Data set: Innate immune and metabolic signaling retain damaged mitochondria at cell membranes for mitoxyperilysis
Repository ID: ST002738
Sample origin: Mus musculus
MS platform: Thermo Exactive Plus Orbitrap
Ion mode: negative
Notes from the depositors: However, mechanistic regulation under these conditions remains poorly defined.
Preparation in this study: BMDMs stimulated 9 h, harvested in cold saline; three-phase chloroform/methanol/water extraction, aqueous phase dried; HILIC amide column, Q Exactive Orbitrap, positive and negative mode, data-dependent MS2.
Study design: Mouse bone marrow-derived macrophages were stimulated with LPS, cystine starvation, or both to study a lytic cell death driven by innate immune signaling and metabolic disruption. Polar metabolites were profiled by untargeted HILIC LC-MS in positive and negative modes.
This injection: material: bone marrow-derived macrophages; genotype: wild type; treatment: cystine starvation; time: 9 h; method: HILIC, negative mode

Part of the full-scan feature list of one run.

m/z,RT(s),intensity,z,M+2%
127.8974,1341,2.8e5,-,-
613.3372,1341,7.6e4,-,-
187.1200,1341,5.5e4,-,-
578.3047,1341,4.2e4,-,-
203.0568,1343,1.8e5,-,-
265.0567,1343,1.0e5,-,-
138.8602,1343,7.8e4,-,-
287.9940,1343,5.0e4,-,-
173.1293,1343,3.9e4,-,-
227.1013,1345,8.4e5,1,1
321.0600,1345,1.8e5,1,37
625.1876,1345,1.7e5,-,-
146.0953,1345,1.5e5,-,-
185.0907,1345,8.7e4,-,-
261.0387,1345,4.1e4,-,-
173.0819,1345,3.8e4,-,-
313.0892,1345,3.7e4,-,-
125.9000,1348,6.2e5,-,-
136.8631,1348,5.7e5,-,-
156.0779,1348,4.3e5,1,-
319.0594,1348,1.5e5,1,-
313.1855,1348,1.5e5,1,-
341.1917,1348,1.5e5,1,-
174.1014,1348,1.4e5,-,-
231.0627,1348,1.3e5,-,-
289.0449,1348,1.0e5,-,-
209.0809,1348,9.4e4,-,-
347.2159,1348,6.3e4,-,-
214.8329,1348,5.0e4,-,-
233.0598,1348,4.5e4,-,-
383.1927,1348,4.1e4,-,-
270.9705,1348,4.0e4,-,-
255.1073,1350,4.6e5,1,-
369.1980,1350,9.5e4,1,-
271.0809,1350,8.4e4,-,-
114.9363,1350,5.7e4,-,-
318.0628,1350,4.2e4,-,-
293.0629,1353,9.1e4,-,-
287.0445,1353,8.1e4,-,-
205.0538,1353,5.1e4,-,-
307.1508,1355,3.0e5,1,-
212.8346,1355,5.9e4,-,-
291.0403,1355,4.6e4,-,-
535.6457,1358,3.5e5,2,-
359.1227,1365,6.3e4,-,-
160.8927,1365,4.1e4,-,-
136.8631,1368,5.0e5,-,-
106.0411,1368,4.3e5,1,-
405.1490,1368,1.6e5,1,-
421.1228,1368,1.4e5,1,-
381.1047,1368,5.0e4,-,-
443.1048,1368,4.7e4,-,-
377.0652,1368,4.3e4,-,-
439.0866,1368,4.2e4,-,-
109.0408,1370,4.4e5,-,-
91.0301,1370,1.9e5,-,-
124.0516,1370,4.3e4,-,-
485.1986,1373,1.0e6,1,-
148.0517,1373,7.1e4,-,-
130.0410,1373,3.6e4,-,-
223.7983,1375,2.3e5,-,-
221.8004,1375,2.1e5,-,-
225.7958,1375,1.3e5,-,-
125.9002,1380,5.0e5,-,-
92.9279,1380,4.8e4,-,-
212.9104,1383,7.5e4,-,-
121.0407,1383,5.9e4,-,-
152.0465,1385,5.4e4,-,-
240.8705,1388,4.3e4,-,-
112.0404,1390,4.6e4,-,-
95.0251,1393,2.2e5,-,-
136.0516,1393,9.3e4,-,-
141.0305,1393,6.0e4,-,-
127.0513,1393,5.8e4,-,-
115.0513,1393,3.8e4,-,-
110.0247,1393,3.7e4,-,-
92.0253,1395,2.2e5,-,-
97.0407,1395,1.9e5,-,-
82.0296,1395,1.7e5,-,-
125.0357,1395,1.5e5,-,-
99.0200,1395,1.4e5,-,-
65.9981,1395,1.4e5,-,-
65.0141,1395,1.3e5,-,-
122.0360,1395,9.9e4,-,-
137.0356,1395,8.7e4,-,-
134.0360,1395,8.3e4,-,-
110.0360,1395,5.0e4,-,-
119.0250,1395,4.2e4,-,-
140.0466,1395,4.1e4,-,-
139.0513,1395,4.0e4,-,-
164.0466,1395,3.6e4,-,-
107.0251,1398,1.8e5,-,-
123.0200,1398,4.2e4,-,-
129.0306,1398,4.2e4,-,-
138.0309,1398,4.1e4,-,-
113.0357,1403,2.5e5,1,-
155.0463,1403,4.5e4,-,-
273.1929,1405,5.6e4,-,-
86.0246,1408,3.4e5,-,-
111.0200,1408,2.0e5,-,-
108.0204,1408,7.5e4,-,-
207.9339,1408,5.1e4,-,-
84.0089,1410,2.1e5,-,-
100.0040,1413,1.4e5,-,-
102.0197,1413,1.3e5,-,-
69.0090,1415,6.4e4,-,-
267.9449,1425,8.0e4,-,-
112.0040,1425,6.0e4,-,-
237.9713,1425,5.8e4,-,-
238.9686,1428,2.3e5,-,-
210.9100,1428,1.3e5,-,-
210.9314,1428,1.2e5,-,-
316.9787,1428,6.8e4,-,-
74.0244,1435,3.2e5,-,-
175.9624,1435,4.4e4,-,-
190.9648,1435,4.2e4,-,-
96.0091,1438,2.7e5,-,-
235.9736,1438,1.3e5,-,-
190.9859,1438,4.2e4,-,-
156.8948,1438,3.6e4,-,-
99.0281,1440,7.5e4,-,-
85.0042,1443,1.0e6,-,-
366.9267,1445,6.1e4,-,-
188.9855,1450,1.1e5,-,-
184.8765,1450,3.8e4,-,-
230.9801,1453,5.5e5,-,-
291.9884,1453,5.2e4,-,-
204.9549,1453,5.1e4,-,-
408.9373,1453,4.4e4,-,-
174.9546,1453,3.8e4,-,-
249.9780,1455,6.5e5,-,-
208.9309,1455,2.4e5,1,23
208.9210,1455,1.3e5,-,-
189.9570,1455,1.3e5,-,-
269.9417,1455,5.0e4,1,27
267.9340,1455,4.4e4,-,-
444.9040,1455,4.1e4,-,-
188.9492,1458,2.1e5,-,-
233.9759,1458,1.2e5,-,-
134.8661,1458,7.2e4,-,-
190.9496,1458,5.6e4,-,-
240.9682,1458,4.9e4,-,-
202.9284,1458,4.4e4,-,-
222.8502,1458,4.1e4,-,-
317.8301,1458,4.0e4,-,-
226.9316,1460,1.1e5,-,-
184.8864,1460,8.8e4,-,-
220.8530,1460,6.3e4,-,-
186.8836,1460,5.3e4,-,-
350.9451,1460,3.8e4,-,-
89.0243,1463,5.7e5,1,-
218.9596,1463,7.3e4,-,-
174.9699,1463,6.5e4,-,-
259.8158,1468,4.8e4,-,-
161.8424,1470,4.1e4,-,-
268.9420,1473,9.9e5,-,-
244.8974,1473,7.3e4,-,-
266.9465,1473,5.3e4,-,-
364.9263,1473,4.5e4,1,-
219.8453,1473,4.5e4,-,-
166.8331,1473,3.9e4,-,-
255.8219,1475,1.7e5,-,-
257.8190,1475,1.6e5,-,-
158.8467,1478,7.9e4,-,-
207.9675,1483,2.1e5,-,-
130.9436,1483,3.7e4,-,-
204.9440,1485,4.6e4,-,-
315.8331,1505,4.3e4,-,-
87.0450,1535,1.5e5,-,-
71.0135,1538,4.8e4,-,-
288.8984,1540,3.8e4,-,-
88.9879,1545,3.4e5,-,-
683.2704,1563,5.3e5,1,5
96.9696,1593,6.8e5,-,-
68.0137,1593,5.4e5,-,-
83.0249,1593,3.2e5,-,-
76.0118,1616,1.5e5,-,-
88.9879,1631,3.5e5,-,-
202.0285,1659,2.7e5,-,-
73.0291,1661,5.4e5,-,-
159.0149,1674,3.6e4,-,-
410.9536,1676,4.2e4,-,-
217.0201,1679,8.9e4,-,-
374.9869,1679,3.6e4,-,-
203.0294,1681,1.5e5,1,-
379.0039,1681,1.3e5,1,-
176.9810,1681,1.1e5,-,-
283.0283,1681,1.0e5,-,-
187.0099,1687,1.7e5,1,-
254.9482,1687,1.3e5,-,-
236.9921,1689,1.0e6,1,14
156.9993,1689,1.9e5,1,11
343.0371,1689,1.5e5,-,-
157.0356,1689,5.0e4,-,-
178.9782,1689,4.3e4,-,-
381.0012,1689,4.2e4,-,-
170.9786,1689,3.6e4,-,-
172.9941,1692,5.9e4,1,-
345.0346,1692,4.0e4,-,-
215.0047,1694,5.0e4,-,-
178.9601,1697,3.8e4,-,-
237.9926,1699,9.2e4,-,-
174.0020,1699,5.8e4,1,12
60.0167,1742,7.9e5,1,-
261.1313,1764,3.5e4,-,-
202.0286,1766,2.2e5,-,-
359.0146,1789,7.5e4,1,-
219.0070,1812,4.7e4,-,-
88.9879,1819,3.5e5,-,-
220.9957,1847,9.6e4,-,-
299.0059,1849,6.0e4,-,-
189.9795,1849,5.8e4,-,-
374.9922,1854,7.5e4,-,-
232.9975,1857,1.1e5,-,-
202.9874,1857,8.9e4,-,-
218.0063,1859,3.1e5,-,-
174.9925,1862,2.5e5,-,-
88.9879,1864,3.7e5,-,-
208.9345,1910,4.8e4,-,-
88.9879,1917,3.6e5,-,-
115.0036,1973,3.9e4,-,-
257.8190,2001,5.0e5,-,-
255.8219,2001,4.6e5,-,-
158.8467,2001,2.1e5,-,-
192.9585,2001,1.4e5,-,-
259.8158,2001,1.2e5,-,-
208.9309,2001,9.3e4,-,-
134.8661,2001,7.8e4,-,-
166.8331,2001,7.6e4,-,-
219.8452,2001,6.8e4,-,-
244.8973,2001,5.9e4,-,-
161.8424,2001,5.7e4,-,-
221.8423,2001,5.0e4,-,-
222.8501,2001,4.4e4,-,-
184.8863,2001,4.3e4,-,-
261.8919,2001,3.8e4,-,-
141.8680,2001,3.8e4,-,-
184.8765,2001,3.5e4,-,-
315.8330,2003,9.0e4,1,80
220.8530,2003,6.6e4,-,-
287.9939,2003,5.5e4,-,-
390.9645,2003,5.1e4,-,-
257.8188,2018,1.3e5,-,-
255.8218,2018,1.1e5,-,-
76.0118,2036,1.6e5,-,-
61.9878,2076,4.2e5,-,-
88.9879,2079,4.6e5,-,-
88.9879,2215,4.5e5,-,-
115.0036,2215,4.1e4,-,-
76.0118,2235,1.7e5,-,-
88.9879,2260,4.8e5,-,-
77.0126,2260,4.0e4,-,-
115.0036,2260,3.8e4,-,-
149.0091,2295,6.3e4,-,-
118.0226,2305,4.1e4,-,-
103.0037,2327,1.6e5,-,-
115.0036,2332,3.8e4,-,-
115.0035,2352,3.5e4,-,-
115.0036,2377,4.1e4,-,-
101.0244,2395,1.9e5,-,-
115.0036,2415,3.7e4,-,-
99.0087,2430,7.5e4,-,-
115.0036,2432,4.0e4,-,-
133.0143,2445,6.2e5,-,-
115.0036,2445,4.6e4,-,-
88.9879,2447,4.8e5,-,-
129.0558,2450,3.1e5,-,-
117.0557,2457,5.9e4,-,-
103.9989,2460,1.3e5,-,-
103.0400,2467,7.2e4,-,-
115.0037,2485,3.9e4,-,-
105.0193,2498,4.8e4,-,-
61.9878,2503,6.2e5,-,-
76.9877,2508,1.4e5,-,-
103.0149,2508,3.9e4,-,-
85.0042,2510,1.1e6,1,-
236.1053,2510,7.9e5,-,-
221.1546,2510,5.2e5,1,-
90.0195,2510,3.1e5,-,-
114.0197,2510,3.1e5,1,-
96.0091,2510,2.8e5,-,-
88.0039,2510,2.2e5,-,-
116.0353,2510,2.0e5,-,-
220.1465,2510,1.6e5,-,-
132.0302,2510,1.5e5,-,-
327.1811,2510,8.0e4,-,-
91.0035,2510,7.5e4,-,-
310.1737,2510,6.8e4,-,-
239.1287,2510,5.2e4,-,-
291.1599,2510,5.0e4,-,-
130.0146,2510,4.6e4,-,-
155.1078,2510,3.6e4,-,-
74.0244,2513,4.9e5,-,-
84.0089,2513,2.4e5,-,-
100.0040,2513,1.5e5,-,-
363.2211,2513,1.2e5,-,-
69.0090,2513,7.3e4,-,-
213.1496,2513,6.8e4,-,-
329.2333,2513,6.6e4,-,-
215.1651,2513,6.5e4,-,-
129.0306,2513,5.1e4,-,-
158.1267,2513,4.6e4,-,-
171.1391,2515,9.3e5,1,-
86.0246,2515,5.5e5,-,-
113.0357,2515,3.7e5,-,-
185.1547,2515,2.8e5,-,-
111.0200,2515,2.3e5,-,-
102.0197,2515,2.0e5,-,-
99.0200,2515,1.7e5,-,-
65.9981,2515,1.3e5,-,-
72.0087,2515,1.3e5,-,-
241.1807,2515,1.1e5,-,-
227.1652,2515,8.1e4,-,-
255.1965,2515,7.2e4,-,-
285.2068,2515,5.9e4,-,-
110.0247,2515,5.9e4,-,-
141.0305,2515,5.7e4,-,-
155.0462,2515,5.5e4,-,-
115.0512,2515,5.3e4,-,-
229.1806,2515,5.3e4,-,-
283.1912,2515,4.1e4,-,-
123.0201,2515,3.9e4,-,-
143.0461,2515,3.8e4,-,-
271.2276,2518,3.8e5,-,-
269.2120,2518,3.6e5,1,-
95.0250,2518,3.1e5,-,-
97.0407,2518,3.1e5,-,-
92.0253,2518,2.9e5,-,-
82.0296,2518,2.1e5,-,-
65.0140,2518,2.0e5,-,-
107.0251,2518,2.0e5,-,-
125.0357,2518,1.9e5,-,-
313.2383,2518,1.9e5,-,-
122.0360,2518,1.5e5,-,-
136.0516,2518,1.4e5,-,-
243.1963,2518,1.3e5,-,-
315.2540,2518,9.9e4,-,-
138.0196,2518,9.5e4,-,-
127.0513,2518,9.1e4,-,-
137.0356,2518,8.3e4,-,-
311.2225,2518,7.5e4,-,-
174.9469,2518,7.3e4,-,-
108.0204,2518,7.0e4,-,-
277.1442,2518,6.4e4,-,-
152.0466,2518,6.0e4,-,-
140.0466,2518,5.8e4,-,-
101.0356,2518,5.3e4,-,-
112.0404,2518,5.1e4,-,-
138.0309,2518,4.9e4,-,-
154.0622,2518,4.6e4,-,-
164.0466,2518,4.3e4,-,-
100.0404,2518,4.1e4,-,-
126.0309,2518,3.9e4,-,-
287.2224,2518,3.8e4,-,-
150.0309,2518,3.7e4,-,-
87.0198,2518,3.6e4,-,-
197.1547,2518,3.5e4,-,-
166.9838,2520,8.3e5,1,-
311.1686,2520,7.0e5,-,-
109.0408,2520,6.5e5,-,-
297.2435,2520,6.4e5,1,-
213.1860,2520,5.9e5,1,-
114.9363,2520,5.8e5,-,-
265.1477,2520,5.1e5,-,-
116.9345,2520,3.3e5,-,-
299.2589,2520,2.4e5,-,-
91.0301,2520,2.4e5,-,-
239.9698,2520,1.7e5,-,-
295.2277,2520,1.2e5,-,-
148.0517,2520,1.1e5,-,-
134.0360,2520,9.3e4,-,-
121.0407,2520,8.0e4,-,-
124.0516,2520,7.6e4,-,-
241.9681,2520,7.4e4,-,-
283.2276,2520,7.0e4,-,-
139.0513,2520,6.3e4,-,-
110.0360,2520,6.3e4,-,-
203.8687,2520,6.1e4,-,-
285.2432,2520,6.1e4,-,-
130.0410,2520,6.0e4,-,-
123.0564,2520,5.8e4,-,-
239.2014,2520,5.8e4,-,-
369.3011,2520,5.0e4,-,-
225.1859,2520,4.7e4,-,-
215.9156,2520,4.7e4,-,-
119.0250,2520,4.7e4,-,-
150.0673,2520,4.5e4,-,-
327.2539,2520,4.0e4,-,-
166.0622,2520,4.0e4,-,-
206.9597,2520,3.7e4,-,-
416.0219,2523,8.0e5,-,-
106.0411,2523,7.8e5,1,-
241.2173,2523,7.2e5,1,-
325.1843,2523,5.9e5,-,-
339.1999,2523,3.9e5,-,-
232.7637,2523,2.0e5,-,-
253.2171,2523,1.5e5,-,-
230.7661,2523,1.4e5,-,-
239.0594,2523,1.2e5,-,-
234.7613,2523,1.1e5,-,-
